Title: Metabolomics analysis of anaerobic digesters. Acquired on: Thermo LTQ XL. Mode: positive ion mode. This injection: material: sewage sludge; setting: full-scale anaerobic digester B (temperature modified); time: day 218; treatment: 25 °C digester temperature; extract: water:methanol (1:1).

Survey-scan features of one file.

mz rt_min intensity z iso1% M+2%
198.922 3.58 9.5e3 - - -
60.044 3.59 3.5e5 - - -
225.054 3.59 5.2e4 - - -
286.107 3.59 1.1e4 - - -
139.050 3.59 8.8e3 - - -
268.099 3.61 1.3e4 - - -
187.144 3.61 9.0e3 - - -
59.060 3.64 2.3e5 - - -
286.105 3.64 8.2e3 - - -
274.279 3.66 2.0e4 - - -
274.267 3.66 1.8e4 - - -
112.895 3.66 9.8e3 - - -
124.087 3.66 8.3e3 - - -
286.122 3.66 8.1e3 - - -
88.075 3.67 2.6e5 - - -
291.272 3.67 1.0e4 - - -
496.420 3.67 8.0e3 - - -
81.044 3.67 7.8e3 - - -
60.044 3.69 3.0e5 - - -
137.040 3.69 1.3e4 - - -
309.042 3.69 7.9e3 - - -
242.080 3.70 2.9e4 - - -
64.015 3.72 3.9e5 - - -
60.044 3.72 3.5e5 - - -
126.066 3.72 2.9e4 - - -
96.921 3.72 1.0e4 - - -
136.061 3.73 3.6e5 1 3 -
269.081 3.73 1.3e4 - - -
308.047 3.73 1.1e4 - - -
291.070 3.78 1.5e4 - - -
269.092 3.78 1.1e4 - - -
288.117 3.78 8.6e3 - - -
298.114 3.78 8.6e3 - - -
537.168 3.79 1.6e4 - - -
271.092 3.79 8.2e3 - - -
165.113 3.81 8.4e3 - - -
372.036 3.82 2.0e4 - - -
554.194 3.84 1.5e4 - - -
113.071 3.84 7.9e3 - - -
88.075 3.86 2.7e5 - - -
